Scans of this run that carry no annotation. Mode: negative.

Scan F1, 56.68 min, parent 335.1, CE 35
strong (>30%): 267.0
medium (5-30%): 268.0

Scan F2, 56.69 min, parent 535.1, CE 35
strong (>30%): 267.0

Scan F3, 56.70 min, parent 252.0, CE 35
strong (>30%): 207.9 223.0 224.0 252.0
medium (5-30%): 132.0 194.9 196.0 209.0 225.0
weak (<5%): 135.0

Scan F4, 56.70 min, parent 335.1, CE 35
strong (>30%): 267.0
medium (5-30%): 268.0

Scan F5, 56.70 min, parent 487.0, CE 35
strong (>30%): 219.0 267.0
medium (5-30%): 160.8

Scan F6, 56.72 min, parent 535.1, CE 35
strong (>30%): 267.0

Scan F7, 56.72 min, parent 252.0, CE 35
strong (>30%): 208.0 223.0 224.0 252.0
medium (5-30%): 131.9 195.2 196.1 209.1 225.0
weak (<5%): 250.0

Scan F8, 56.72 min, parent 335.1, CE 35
strong (>30%): 267.0
medium (5-30%): 268.0

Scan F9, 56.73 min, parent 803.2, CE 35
strong (>30%): 267.0
medium (5-30%): 252.0 268.0 735.7 743.5 756.0 757.3 783.2 785.4
weak (<5%): 639.4

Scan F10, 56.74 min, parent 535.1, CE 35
strong (>30%): 267.0

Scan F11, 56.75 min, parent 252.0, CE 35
strong (>30%): 208.0 223.0 224.0 251.9
medium (5-30%): 132.0 195.1 196.1 209.1 225.0

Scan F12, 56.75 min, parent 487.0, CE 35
strong (>30%): 218.9 267.0
medium (5-30%): 161.0

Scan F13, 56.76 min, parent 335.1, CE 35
strong (>30%): 267.0
medium (5-30%): 268.0

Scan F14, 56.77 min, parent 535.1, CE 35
strong (>30%): 266.9

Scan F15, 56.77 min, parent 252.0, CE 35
strong (>30%): 208.1 223.0 224.0 251.9
medium (5-30%): 132.0 195.1 196.0 209.1 225.1

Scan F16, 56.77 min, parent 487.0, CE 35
strong (>30%): 218.8 267.0
medium (5-30%): 160.9
weak (<5%): 418.7

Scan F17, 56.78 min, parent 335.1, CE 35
strong (>30%): 267.0
medium (5-30%): 268.0

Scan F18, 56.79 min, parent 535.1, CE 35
strong (>30%): 267.0

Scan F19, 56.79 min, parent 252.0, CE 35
strong (>30%): 208.0 223.0 224.0 252.0
medium (5-30%): 132.0 195.1 196.1 209.1 225.0
weak (<5%): 210.2

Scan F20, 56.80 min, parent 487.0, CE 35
strong (>30%): 218.9 267.0
medium (5-30%): 160.9

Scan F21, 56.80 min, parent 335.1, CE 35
strong (>30%): 267.0
medium (5-30%): 268.0

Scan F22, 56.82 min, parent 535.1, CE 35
strong (>30%): 267.0

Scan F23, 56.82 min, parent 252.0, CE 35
strong (>30%): 208.0 222.9 224.0 252.0
medium (5-30%): 132.0 195.1 196.0 209.1 224.9

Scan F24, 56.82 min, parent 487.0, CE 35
strong (>30%): 218.9 267.0
medium (5-30%): 160.9

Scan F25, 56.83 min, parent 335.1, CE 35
strong (>30%): 267.0
medium (5-30%): 268.0

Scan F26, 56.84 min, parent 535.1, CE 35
strong (>30%): 267.0

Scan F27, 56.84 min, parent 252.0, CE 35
strong (>30%): 208.0 223.0 224.0 252.0
medium (5-30%): 131.9 195.0 196.0 209.0 225.0

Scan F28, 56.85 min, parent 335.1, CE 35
strong (>30%): 267.0
medium (5-30%): 268.0

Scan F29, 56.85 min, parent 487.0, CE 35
strong (>30%): 218.9 267.0
medium (5-30%): 160.9

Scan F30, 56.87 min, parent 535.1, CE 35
strong (>30%): 267.0

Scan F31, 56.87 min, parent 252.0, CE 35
strong (>30%): 208.0 223.0 224.0
medium (5-30%): 132.0 195.0 196.1 209.2 225.0 252.0

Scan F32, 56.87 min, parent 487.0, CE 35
strong (>30%): 218.9 267.0
medium (5-30%): 160.9

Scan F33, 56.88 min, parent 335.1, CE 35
strong (>30%): 267.1
medium (5-30%): 268.0

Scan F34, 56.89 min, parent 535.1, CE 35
strong (>30%): 267.0

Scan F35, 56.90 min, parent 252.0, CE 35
strong (>30%): 208.0 223.0 224.0 252.0
medium (5-30%): 132.0 195.0 196.1 209.1 225.0
weak (<5%): 135.1

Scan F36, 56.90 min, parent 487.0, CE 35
strong (>30%): 218.8 267.0
medium (5-30%): 160.9
weak (<5%): 418.5

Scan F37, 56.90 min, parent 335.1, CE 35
strong (>30%): 267.1
medium (5-30%): 268.0

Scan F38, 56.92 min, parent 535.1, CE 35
strong (>30%): 267.0

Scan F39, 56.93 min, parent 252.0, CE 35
strong (>30%): 208.0 222.9 224.0
medium (5-30%): 132.0 195.0 196.0 209.1 225.0 252.1
weak (<5%): 134.5

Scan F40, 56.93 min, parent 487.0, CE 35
strong (>30%): 218.9 267.0
medium (5-30%): 161.0
weak (<5%): 418.8

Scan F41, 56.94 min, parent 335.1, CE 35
strong (>30%): 267.0
medium (5-30%): 268.0

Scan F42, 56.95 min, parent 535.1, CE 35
strong (>30%): 267.0

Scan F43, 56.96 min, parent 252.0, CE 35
strong (>30%): 208.0 223.0 224.0 252.0
medium (5-30%): 132.0 195.0 196.0 209.1 225.1
weak (<5%): 135.1

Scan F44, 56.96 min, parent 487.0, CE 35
strong (>30%): 219.0 267.0
medium (5-30%): 160.9 418.7
weak (<5%): 417.9

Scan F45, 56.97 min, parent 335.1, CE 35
strong (>30%): 267.0
medium (5-30%): 268.0

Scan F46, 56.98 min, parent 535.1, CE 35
strong (>30%): 267.0

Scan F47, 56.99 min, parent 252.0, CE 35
strong (>30%): 208.0 223.0 224.0
medium (5-30%): 132.0 195.1 196.1 209.1 225.1 251.9
weak (<5%): 210.0

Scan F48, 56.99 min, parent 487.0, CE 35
strong (>30%): 218.8 267.0
medium (5-30%): 160.9 418.7
weak (<5%): 417.4 438.9 440.0 468.7 485.3

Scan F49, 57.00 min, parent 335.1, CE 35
strong (>30%): 267.1
medium (5-30%): 268.0

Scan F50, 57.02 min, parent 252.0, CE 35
strong (>30%): 208.0 222.9 223.9 252.0
medium (5-30%): 131.9 195.1 196.1 208.9 224.8

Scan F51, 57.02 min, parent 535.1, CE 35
strong (>30%): 267.0
weak (<5%): 456.1 500.2

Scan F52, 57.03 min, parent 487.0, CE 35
strong (>30%): 218.8 267.0
medium (5-30%): 160.9 418.7 485.2
weak (<5%): 268.1 417.2 440.3 442.0 470.2

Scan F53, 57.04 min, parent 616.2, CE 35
strong (>30%): 347.9
medium (5-30%): 207.1 304.1 462.9 548.8 569.0 597.3
weak (<5%): 285.0 461.0 465.1

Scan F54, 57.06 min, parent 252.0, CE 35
strong (>30%): 208.0 223.0 224.0 252.0
medium (5-30%): 131.9 195.0 196.1 209.0 225.0
weak (<5%): 210.2

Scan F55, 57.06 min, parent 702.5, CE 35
strong (>30%): 255.1 267.1
medium (5-30%): 268.2 452.1 599.4 633.9 642.7 654.7 655.4
weak (<5%): 453.2

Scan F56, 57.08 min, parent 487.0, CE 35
strong (>30%): 219.0 267.1
medium (5-30%): 160.9 351.0 417.9 418.8 439.1 485.2
weak (<5%): 429.3 440.0

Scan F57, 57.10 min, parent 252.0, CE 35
strong (>30%): 208.0 223.0 224.0 252.0
medium (5-30%): 132.0 195.1 196.1 209.0 225.0
weak (<5%): 207.1

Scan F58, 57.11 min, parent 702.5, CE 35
strong (>30%): 267.2
medium (5-30%): 255.2 268.2 452.4 599.3 642.8 655.2 656.0
weak (<5%): 656.9 684.1

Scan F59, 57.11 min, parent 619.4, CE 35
strong (>30%): 552.1 573.9
medium (5-30%): 349.8 457.3 483.9 550.7 561.3 572.4 575.1 580.2

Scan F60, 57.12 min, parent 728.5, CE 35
strong (>30%): 267.2 281.2 659.2 660.3 710.0
medium (5-30%): 268.2 478.2 668.3 681.3 683.1

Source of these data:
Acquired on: Thermo Scientific LTQ FT
Repository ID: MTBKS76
